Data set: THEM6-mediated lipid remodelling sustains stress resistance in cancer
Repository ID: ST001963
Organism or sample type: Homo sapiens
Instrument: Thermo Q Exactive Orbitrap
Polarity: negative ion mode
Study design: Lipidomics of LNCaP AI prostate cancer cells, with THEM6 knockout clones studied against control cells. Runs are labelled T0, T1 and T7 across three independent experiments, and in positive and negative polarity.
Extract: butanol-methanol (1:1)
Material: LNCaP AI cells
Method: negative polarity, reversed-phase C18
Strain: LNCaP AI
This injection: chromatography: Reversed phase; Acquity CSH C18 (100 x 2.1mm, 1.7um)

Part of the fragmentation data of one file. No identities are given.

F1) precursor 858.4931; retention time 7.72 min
78.959	14
96.969	4
109.900	3
118.130	3
141.901	3
151.005	3
152.996	51
255.208	5
255.233	100
281.248	26
283.267	3
391.225	42
409.236	17
417.240	5
532.695	3
632.125	3
673.482	51
760.514	27

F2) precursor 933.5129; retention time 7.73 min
78.959	5
96.960	42
113.118	4
152.996	7
164.979	4
165.805	4
223.000	6
241.012	32
253.218	39
259.023	4
283.265	44
419.256	7
581.312	6
733.422	4
835.538	100
836.546	6

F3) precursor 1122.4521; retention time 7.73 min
78.959	34
96.970	100
116.079	5
126.995	5
158.881	5
164.792	5
176.936	35
194.947	48
540.525	7
638.228	7
828.519	38
946.401	7
973.675	7

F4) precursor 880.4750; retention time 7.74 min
78.046	8
78.959	18
96.970	10
135.896	8
152.996	64
255.233	100
281.249	55
391.226	47
542.266	11
580.132	11
673.482	45
760.517	22
782.499	57

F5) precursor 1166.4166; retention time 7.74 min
96.969	12
170.221	8
172.076	10
198.918	18
216.929	31
299.371	9
300.865	93
304.087	9
318.878	100
336.888	46
1004.436	10

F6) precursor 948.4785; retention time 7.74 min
78.959	27
96.970	66
157.885	6
198.918	100
215.884	6
216.928	62
782.273	8
921.404	7

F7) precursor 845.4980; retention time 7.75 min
96.960	9
112.986	3
152.996	8
171.007	3
255.233	36
281.249	100
282.252	3
483.273	2
747.521	48
748.520	4

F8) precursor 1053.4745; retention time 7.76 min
79.977	7
87.955	7
91.009	10
108.905	7
139.140	7
152.996	9
156.853	7
283.264	9
326.875	9
548.109	8
618.218	8
835.537	100

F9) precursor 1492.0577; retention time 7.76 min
149.172	10
152.996	47
255.233	100
259.123	8
281.249	35
343.677	12
387.411	14
391.227	40
456.392	11
466.302	12
558.566	12
652.065	11
673.485	82
760.519	47
1095.510	11
1259.702	10
1328.559	11
1400.642	12

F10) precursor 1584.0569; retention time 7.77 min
152.996	3
205.364	2
223.002	3
241.012	12
253.217	18
283.264	17
304.234	2
308.055	2
347.406	2
348.764	2
419.258	5
496.118	2
799.534	3
835.536	100
835.689	5

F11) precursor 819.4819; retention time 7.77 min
87.863	9
111.032	9
214.963	9
255.233	100
372.180	11
381.794	11
721.508	22

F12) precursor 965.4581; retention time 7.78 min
158.873	4
255.233	25
281.249	100
499.446	5
540.376	5
747.520	74

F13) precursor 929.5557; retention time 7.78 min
78.959	93
84.022	16
96.970	76
127.920	18
152.996	40
165.138	19
171.007	100
176.936	18
281.250	19
283.265	36
536.260	22
544.161	18
637.193	18
721.330	17
885.258	20

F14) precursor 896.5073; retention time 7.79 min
66.025	8
78.959	21
96.970	100
164.957	58
460.981	9
505.503	9
750.649	13

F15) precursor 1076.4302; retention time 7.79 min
116.031	37
264.740	40
760.508	50
782.496	100
914.600	48

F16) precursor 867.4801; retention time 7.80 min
79.110	4
91.053	4
121.857	4
152.996	6
237.883	4
255.232	32
281.248	100
527.880	5
747.521	53
842.329	6

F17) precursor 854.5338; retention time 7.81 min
78.959	29
96.970	100
281.251	2

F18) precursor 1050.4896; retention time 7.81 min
78.959	30
96.970	100
98.908	3
109.901	3
132.895	4
176.936	23
194.946	22
280.750	3
318.150	4
463.342	4
590.309	4
594.332	4
766.430	4
854.541	15

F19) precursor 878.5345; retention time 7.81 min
73.091	3
78.959	36
96.970	100
188.077	4
800.731	4

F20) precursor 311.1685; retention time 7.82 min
72.913	1
152.102	1
183.013	2
311.169	100

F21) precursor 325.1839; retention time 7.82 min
65.078	1
148.335	1
183.013	2
285.592	1
325.184	100

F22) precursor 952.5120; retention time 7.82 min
78.959	28
96.970	100
176.936	17
194.947	11
854.525	6

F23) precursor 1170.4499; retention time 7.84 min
96.970	45
176.936	6
194.946	4
198.918	59
216.928	100
228.193	4
296.893	4
305.952	4
314.904	9
331.372	4
386.315	4
416.908	4
599.588	4
643.386	4
698.169	4
905.194	5
1051.586	4

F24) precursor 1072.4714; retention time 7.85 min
75.070	3
78.959	24
89.960	3
96.969	45
97.083	3
138.903	3
176.937	5
198.918	68
216.908	5
216.928	100
337.702	3
341.221	3
423.074	3
456.748	3
517.722	3
898.880	4
948.803	4

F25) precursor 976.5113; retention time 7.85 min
78.959	38
79.065	7
81.105	6
90.881	7
96.970	100
110.085	6
176.935	12
198.917	8
461.000	9
528.455	8
625.529	9

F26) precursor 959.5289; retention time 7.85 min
67.048	6
78.959	6
96.960	31
152.996	7
165.049	6
241.011	25
279.232	26
283.264	44
861.554	100

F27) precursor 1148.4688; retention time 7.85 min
90.953	8
96.970	100
176.936	42
194.946	44
758.007	8
764.408	8
854.539	39

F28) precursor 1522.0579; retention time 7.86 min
116.633	4
123.128	5
152.995	6
229.881	5
239.314	4
255.234	8
281.249	100
286.726	5
441.914	5
640.912	5
747.518	28
773.538	50
987.632	5

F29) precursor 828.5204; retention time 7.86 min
78.959	29
96.970	100
304.237	4

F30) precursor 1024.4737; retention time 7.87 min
78.959	30
91.084	3
96.970	100
131.957	2
176.936	26
194.947	23
452.321	2
567.448	3
828.520	12
843.985	2
915.256	2
957.625	3
959.189	3

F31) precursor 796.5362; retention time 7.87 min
78.959	28
96.960	15
96.970	100

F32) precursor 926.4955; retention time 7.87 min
78.959	25
96.970	100
176.936	20
194.947	14
828.518	2

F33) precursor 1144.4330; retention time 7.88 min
96.970	32
121.083	3
176.936	5
194.947	3
198.918	46
216.929	100
216.949	4
274.145	3
314.905	13
387.390	3
442.031	3
524.541	3

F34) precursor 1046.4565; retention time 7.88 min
78.959	22
96.970	59
176.936	7
194.946	4
198.918	63
216.928	100
322.875	3
451.217	4
788.283	3

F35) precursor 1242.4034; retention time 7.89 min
87.862	4
96.970	24
176.936	6
198.918	41
216.928	100
219.094	4
296.895	6
314.904	19
547.141	5
869.354	5

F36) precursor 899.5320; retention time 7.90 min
78.959	20
96.970	100
152.996	3
160.007	2
176.936	10
177.013	2
194.946	3
241.012	10
283.265	4
295.265	5
305.249	8
593.307	3
664.055	2
689.561	11
801.557	14

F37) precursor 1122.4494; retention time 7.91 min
77.935	4
78.959	40
86.062	4
96.970	100
139.996	4
176.936	34
180.009	5
194.947	34
202.980	4
203.981	5
295.290	4
352.844	5
402.781	5
828.523	33
1037.683	6
1060.365	5

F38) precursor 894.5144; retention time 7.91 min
78.959	13
84.986	2
96.970	100
107.063	3
111.923	2
176.936	25
194.947	20

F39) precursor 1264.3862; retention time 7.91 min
146.974	11
198.918	11
202.889	9
216.929	35
292.762	12
300.865	92
318.876	100
336.888	95
420.986	11
1182.200	11
1211.377	12

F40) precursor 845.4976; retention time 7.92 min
78.959	4
96.960	9
112.986	11
152.996	7
223.003	2
241.011	17
253.217	11
255.233	35
281.249	100
283.265	2
305.248	50
377.246	29
539.298	4
557.310	2
747.521	52
748.536	2

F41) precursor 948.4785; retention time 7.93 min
78.959	30
91.033	5
96.969	79
103.031	6
142.026	6
176.981	6
198.918	100
216.929	69
298.741	6
558.840	6
731.823	7

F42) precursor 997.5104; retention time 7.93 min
78.959	36
86.041	6
96.970	100
116.876	8
136.888	7
194.946	15
444.155	8
644.367	10
689.559	8
801.555	50

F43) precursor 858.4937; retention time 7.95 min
78.959	13
91.109	12
119.868	10
152.996	55
173.137	11
253.216	22
255.233	12
283.265	100
419.257	51
437.271	20
673.480	58
709.972	13
760.530	23

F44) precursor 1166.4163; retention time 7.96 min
96.970	13
156.125	12
163.996	12
198.917	18
211.024	12
216.929	54
300.866	71
311.709	12
318.876	100
336.889	30
348.060	13
892.011	13

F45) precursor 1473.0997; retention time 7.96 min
102.136	9
281.249	100
539.863	14
751.386	13
773.538	59
1206.046	13
1286.395	13

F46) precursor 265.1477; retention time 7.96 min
91.041	1
96.960	30
109.597	1
187.385	1
189.263	1
247.571	1
265.148	100

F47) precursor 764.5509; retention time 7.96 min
61.933	8
135.165	11
156.969	15
175.082	13
241.219	87
255.233	100
303.233	13
540.527	12
556.999	13
663.812	13

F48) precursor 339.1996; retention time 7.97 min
125.854	3
159.883	3
183.012	4
339.200	100

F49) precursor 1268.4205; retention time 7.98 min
96.969	24
176.936	5
198.918	38
216.929	100
256.235	4
309.824	4
314.905	21
502.433	4
771.204	5
1129.347	5

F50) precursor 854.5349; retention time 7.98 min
78.959	27
96.970	100

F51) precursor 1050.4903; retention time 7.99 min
78.959	34
96.970	100
176.936	25
194.947	21
854.534	16

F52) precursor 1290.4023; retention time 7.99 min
89.957	5
96.970	13
147.928	6
180.908	6
198.918	8
216.929	35
282.854	6
295.937	7
300.867	73
318.877	100
336.887	56
471.444	7
644.251	6

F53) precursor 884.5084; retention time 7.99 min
62.089	7
78.959	11
96.969	9
152.996	50
180.947	8
228.138	7
238.838	9
255.234	10
279.234	18
281.248	32
283.265	100
419.256	42
437.266	9
523.375	9
699.500	63
786.531	13

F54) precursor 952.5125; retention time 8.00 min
78.959	24
96.970	100
176.936	16
194.947	11
854.530	4

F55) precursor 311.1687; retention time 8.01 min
72.907	1
79.956	1
183.012	4
195.046	1
258.842	1
308.013	1
311.169	100

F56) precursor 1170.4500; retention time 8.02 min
96.970	36
176.935	6
194.948	3
198.918	51
216.929	100
296.895	4
314.907	14
324.738	2
658.732	2
865.342	2

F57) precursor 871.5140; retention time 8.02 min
73.076	3
96.960	16
112.962	3
112.985	5
152.995	7
241.013	5
255.234	6
279.234	6
280.701	3
281.249	100
305.250	22
307.265	29
371.969	3
403.262	12
408.702	4
471.249	4
773.538	62
774.524	4

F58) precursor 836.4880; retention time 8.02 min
78.959	7
96.970	4
152.996	9
196.037	3
241.011	2
253.217	3
255.233	50
259.242	3
281.247	6
283.264	10
303.233	100
304.237	2
305.248	3
452.279	8
738.513	26

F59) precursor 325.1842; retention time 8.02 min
91.317	3
110.124	1
183.012	2
325.185	100

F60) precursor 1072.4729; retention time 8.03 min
78.959	27
96.970	46
176.936	4
194.946	4
198.918	61
216.928	100
287.941	2
296.894	3
314.903	3
430.491	3
541.951	2
591.658	2
599.811	3
738.839	2
989.693	3
